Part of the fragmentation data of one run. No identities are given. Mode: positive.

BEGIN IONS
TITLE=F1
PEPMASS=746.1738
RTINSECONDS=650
117.0946 7
175.1360 6
389.2527 5
409.2689 5
410.2607 5
438.2887 6
439.2798 7
447.2929 7
467.3094 6
468.2992 7
496.3298 4
497.3225 6
505.3324 6
526.3445 6
555.3629 5
563.3761 6
621.4190 6
679.4585 5
681.4389 4
737.5010 7
739.4826 5
746.1747 100
END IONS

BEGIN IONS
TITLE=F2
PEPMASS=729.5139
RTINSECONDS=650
99.0848 41
117.0950 86
157.1262 55
175.1368 69
389.2535 45
405.2485 43
446.2863 48
447.2958 60
463.2899 46
467.3106 40
475.3091 40
504.3275 41
505.3357 57
521.3329 43
563.3777 51
621.4210 47
637.4150 48
679.4623 57
695.4568 42
726.1599 74
726.4949 100
726.8279 68
END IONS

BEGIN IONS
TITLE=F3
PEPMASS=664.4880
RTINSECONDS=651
117.0954 54
175.1366 38
186.1279 26
313.2014 31
331.2114 27
351.2279 27
380.2490 54
389.2534 71
409.2704 68
409.7719 29
438.2904 71
438.7925 34
447.2950 100
467.3113 66
467.8136 32
496.3322 57
505.3364 86
525.3530 38
554.3744 29
563.3779 77
621.4194 87
662.7847 31
END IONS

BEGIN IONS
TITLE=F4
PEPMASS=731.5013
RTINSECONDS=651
99.0851 4
117.0953 8
175.1370 5
380.2478 4
389.2537 5
409.2700 5
417.2686 6
438.2911 5
446.2867 6
447.2939 7
463.2892 4
467.3113 6
475.3073 7
496.3323 5
504.3305 6
505.3364 7
533.3508 4
563.3795 5
621.4205 5
679.4621 7
695.4560 5
731.5013 100
END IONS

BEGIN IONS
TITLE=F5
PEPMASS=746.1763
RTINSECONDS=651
117.0947 7
175.1373 6
389.2557 5
409.2692 6
410.2595 6
438.2893 7
439.2812 6
447.2942 6
467.3096 6
468.3024 7
496.3320 5
497.3222 8
505.3365 6
526.3439 6
555.3630 6
563.3773 6
621.4199 6
679.4604 6
681.4448 5
737.5021 6
739.4879 6
746.1763 100
END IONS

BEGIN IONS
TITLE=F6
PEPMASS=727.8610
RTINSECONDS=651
99.0842 53
117.0951 98
175.1365 87
389.2525 64
405.2488 49
409.2692 61
417.2679 69
438.2926 59
446.2878 79
447.2950 89
467.3115 56
475.3091 73
496.3329 54
504.3303 73
505.3381 76
563.3770 68
621.4191 67
637.4161 49
679.4614 74
695.4559 62
725.4928 51
726.1581 100
END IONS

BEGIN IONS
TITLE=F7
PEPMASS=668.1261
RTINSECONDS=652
117.0951 7
175.1367 5
313.2017 4
351.2273 5
380.2496 9
389.2529 12
409.2689 11
409.7700 5
438.2911 11
438.7925 6
447.2944 15
467.3112 12
467.8125 6
496.3322 9
496.8347 5
505.3365 11
525.3528 7
554.3736 4
563.3771 11
621.4191 13
622.4231 4
668.1267 100
END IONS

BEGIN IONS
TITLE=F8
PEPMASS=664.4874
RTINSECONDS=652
117.0950 46
175.1370 38
313.2014 26
351.2278 28
371.2421 24
380.2492 51
389.2530 75
409.2694 63
409.7713 25
438.2907 73
438.7921 28
447.2950 100
467.3115 67
467.8135 30
496.3317 51
496.8343 26
505.3362 81
525.3529 40
554.3738 30
563.3776 79
621.4193 82
622.4224 26
END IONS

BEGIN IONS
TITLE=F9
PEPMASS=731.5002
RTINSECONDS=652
117.0952 6
175.1365 5
388.2441 4
389.2530 6
405.2475 4
409.2697 6
417.2676 6
438.2911 5
446.2883 6
447.2941 8
463.2891 4
467.3104 5
475.3093 6
496.3329 5
504.3304 6
505.3346 6
533.3508 5
563.3768 6
621.4187 6
679.4601 6
695.4566 5
731.5001 100
END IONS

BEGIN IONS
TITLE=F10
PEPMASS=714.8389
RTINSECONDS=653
117.0948 46
157.1255 28
175.1370 39
233.1785 26
389.2529 36
419.2644 34
424.2742 32
438.2904 29
447.2936 37
453.2955 32
477.3033 28
505.3368 34
511.3378 25
563.3779 30
621.4205 34
667.7911 32
679.4615 36
709.4702 37
711.4846 75
711.8198 100
712.1526 68
712.4876 32
END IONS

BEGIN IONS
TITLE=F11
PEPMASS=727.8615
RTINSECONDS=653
117.0950 100
175.1367 73
388.2464 52
389.2541 65
405.2471 54
409.2700 63
417.2668 69
438.2908 61
446.2877 80
447.2938 76
467.3105 53
475.3082 70
496.3337 58
504.3296 71
505.3348 80
533.3511 56
563.3771 70
621.4193 74
679.4606 74
695.4537 61
725.4898 59
726.1575 68
END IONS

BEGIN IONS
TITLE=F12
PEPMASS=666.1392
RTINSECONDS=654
117.0950 55
175.1367 38
186.1275 26
313.2010 27
331.2118 27
351.2280 26
380.2484 43
389.2534 72
409.2694 55
409.7717 28
438.2903 65
438.7911 33
447.2949 100
467.3111 63
467.8120 29
496.3323 46
505.3360 90
525.3532 35
563.3781 85
564.3821 28
621.4197 89
622.4222 31
END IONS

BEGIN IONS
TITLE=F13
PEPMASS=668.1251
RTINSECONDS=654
117.0948 6
175.1368 5
313.2020 4
351.2277 4
371.2439 4
380.2491 8
389.2527 10
409.2699 10
409.7718 5
438.2908 11
438.7914 5
447.2947 14
467.3112 10
467.8119 5
496.3332 8
496.8338 5
505.3358 11
525.3527 6
554.3736 4
563.3770 10
621.4194 12
668.1261 100
END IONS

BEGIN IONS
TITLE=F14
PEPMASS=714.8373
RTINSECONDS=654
117.0951 82
157.1259 48
175.1367 72
389.2538 64
409.2700 52
419.2635 58
424.2749 57
447.2956 73
453.2955 53
477.3052 58
482.3156 54
505.3363 61
535.3451 54
563.3784 52
593.3865 54
621.4185 69
651.4310 63
679.4618 73
709.4711 74
711.4833 80
711.8195 100
712.1541 61
END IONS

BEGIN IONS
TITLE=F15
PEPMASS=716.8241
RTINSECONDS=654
117.0948 6
175.1367 5
389.2540 5
395.2542 6
409.2703 6
419.2633 5
424.2743 7
438.2908 6
447.2950 8
453.2950 8
467.3125 7
477.3043 5
482.3165 7
496.3340 4
505.3360 6
511.3375 6
540.3579 4
621.4191 5
651.4298 5
679.4604 7
709.4736 6
716.8245 100
END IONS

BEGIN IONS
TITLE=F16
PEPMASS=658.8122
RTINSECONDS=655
117.0943 74
157.1256 24
175.1366 53
233.1784 36
331.2137 27
351.2274 27
371.2429 25
380.2487 47
389.2523 79
409.2681 58
409.7707 29
438.2912 63
438.7915 30
447.2941 100
467.3109 56
467.8129 26
496.3309 49
505.3363 76
525.3514 31
563.3762 64
621.4211 44
655.6937 27
END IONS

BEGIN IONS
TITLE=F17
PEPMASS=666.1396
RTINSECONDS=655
117.0951 52
175.1367 39
313.2013 28
351.2288 25
380.2491 39
389.2531 73
409.2701 56
409.7715 28
438.2910 64
438.7920 30
447.2950 100
467.3115 57
467.8130 29
496.3321 47
496.8342 27
505.3364 86
525.3531 32
554.3740 25
563.3777 77
564.3810 27
621.4199 85
622.4232 31
END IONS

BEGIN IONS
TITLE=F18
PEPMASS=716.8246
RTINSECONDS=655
117.0950 6
175.1369 5
389.2521 6
395.2537 5
409.2697 6
419.2650 6
424.2755 7
438.2911 6
447.2948 7
453.2973 8
467.3110 5
482.3167 7
505.3353 6
511.3369 6
540.3591 5
563.3785 5
593.3890 5
621.4190 6
651.4285 5
679.4608 7
709.4716 6
716.8253 100
END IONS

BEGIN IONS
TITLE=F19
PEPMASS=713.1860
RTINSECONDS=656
117.0953 98
175.1368 94
389.2527 77
395.2539 72
409.2704 67
419.2642 89
424.2748 91
438.2905 88
447.2956 100
453.2967 89
467.3119 78
477.3044 69
482.3168 92
496.3316 65
505.3353 84
511.3366 75
563.3781 72
621.4184 86
651.4286 71
679.4614 86
709.4728 87
711.4827 62
END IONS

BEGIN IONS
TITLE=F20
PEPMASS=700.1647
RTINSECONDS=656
117.0951 17
175.1370 14
389.2536 13
431.2842 11
433.2783 10
447.2927 15
460.3037 13
467.3129 12
491.3224 11
505.3353 14
549.3658 11
563.3751 10
607.4041 10
621.4216 15
679.4598 12
682.1357 16
682.4675 18
696.8085 68
697.1431 100
697.4778 67
697.8112 31
698.1484 12
END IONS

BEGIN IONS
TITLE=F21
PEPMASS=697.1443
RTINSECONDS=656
117.0949 28
175.1367 25
373.2401 17
380.2498 18
389.2523 25
402.2619 22
409.2685 20
431.2827 26
433.2776 22
438.2910 23
447.2936 31
460.3019 24
467.3100 21
489.3257 22
491.3238 20
496.3326 18
505.3354 24
563.3781 18
621.4157 20
665.4442 21
679.4627 24
697.1444 100
END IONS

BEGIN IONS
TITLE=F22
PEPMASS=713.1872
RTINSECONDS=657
117.0950 100
175.1363 75
389.2533 70
395.2551 61
409.2703 70
419.2632 65
424.2752 72
438.2902 74
447.2949 87
453.2965 86
467.3110 70
477.3052 63
482.3166 84
496.3330 60
505.3377 76
511.3380 66
563.3782 74
593.3871 54
621.4200 80
651.4290 68
679.4630 80
709.4740 82
END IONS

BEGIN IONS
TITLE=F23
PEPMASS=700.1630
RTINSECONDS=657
117.0947 31
175.1370 24
389.2538 20
402.2611 18
409.2695 17
431.2840 18
433.2786 23
438.2906 21
447.2936 28
460.3042 24
467.3117 18
489.3237 17
505.3376 20
563.3778 23
621.4182 25
665.4462 19
679.4604 23
682.4687 19
696.8098 62
697.1434 100
697.4769 60
697.8128 28
END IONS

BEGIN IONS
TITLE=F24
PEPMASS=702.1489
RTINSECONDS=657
117.0954 10
175.1372 6
375.2384 6
389.2524 6
402.2613 7
409.2682 7
431.2831 9
433.2801 8
438.2898 8
447.2933 9
460.3031 9
467.3092 6
489.3230 7
491.3208 6
505.3370 7
563.3780 6
621.4182 7
665.4461 6
679.4606 9
682.1306 8
682.4675 8
702.1491 100
END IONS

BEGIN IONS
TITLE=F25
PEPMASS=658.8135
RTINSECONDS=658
99.0843 34
115.0793 27
117.0948 85
157.1261 27
175.1364 65
233.1778 40
313.2004 32
351.2285 29
380.2474 61
389.2542 78
409.2694 77
438.2916 71
447.2954 100
467.3115 58
467.8137 30
496.3332 50
505.3366 86
525.3547 31
563.3774 75
621.4189 64
655.6964 37
655.9489 46
END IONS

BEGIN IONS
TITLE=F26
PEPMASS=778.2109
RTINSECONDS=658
115.0794 39
117.0946 71
133.0901 31
157.1269 41
175.1366 68
233.1786 33
389.2542 28
446.2867 28
447.2956 40
461.2932 35
467.3107 29
490.3156 34
519.3358 28
563.3757 29
621.4211 29
679.4629 37
737.5039 32
774.5168 30
774.8558 100
775.1924 96
775.5284 72
775.8620 28
END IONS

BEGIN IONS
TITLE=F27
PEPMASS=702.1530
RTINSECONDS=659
117.0958 7
380.2499 5
389.2554 6
402.2634 7
409.2724 7
431.2851 9
433.2810 6
438.2920 6
447.2970 8
460.3061 9
467.3141 7
489.3284 7
491.3232 5
496.3351 6
505.3381 6
518.3481 5
563.3814 6
607.4064 5
621.4238 6
665.4470 6
679.4630 7
702.1536 100
END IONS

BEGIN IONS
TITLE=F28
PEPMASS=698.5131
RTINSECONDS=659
117.0958 100
175.1375 77
389.2555 69
402.2632 69
409.2722 68
431.2853 81
433.2814 88
438.2924 82
447.2974 100
460.3066 84
467.3130 59
489.3266 74
491.3246 73
505.3390 72
518.3481 57
549.3652 59
563.3806 69
607.4084 63
621.4217 76
665.4501 71
679.4649 83
696.8116 98
END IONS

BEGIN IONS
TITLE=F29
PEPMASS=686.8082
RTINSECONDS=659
117.0960 9
175.1379 6
380.2512 8
389.2563 9
409.2711 10
438.2932 11
447.2973 12
467.3158 9
496.3341 9
496.8369 5
505.3380 11
525.3581 6
554.3805 5
563.3811 9
621.4237 11
667.4618 22
667.7958 21
668.1298 14
679.4644 12
683.1399 12
683.4720 7
686.8077 100
END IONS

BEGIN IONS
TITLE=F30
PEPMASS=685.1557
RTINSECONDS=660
117.0953 7
380.2504 6
389.2547 8
409.2719 7
438.2924 7
447.2963 11
467.3153 7
496.3348 6
505.3381 10
563.3798 9
621.4233 10
667.4620 12
667.7971 8
679.4662 10
681.9565 7
682.1366 87
682.2014 8
682.4709 100
682.7116 6
682.8057 69
683.1399 29
683.4752 10
END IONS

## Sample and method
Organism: Mus musculus
Instrument: impact
Health: Chagas disease (infected)
Latitude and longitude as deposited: 32.84 N, 117.26 W
Treatment: Trypanosoma cruzi infection (CL+Luc)
Time: day 21 post-infection
Material: feces
Extract: 50% methanol
Infection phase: post
Method: LC-MS C18 positive ESI, maXis Impact
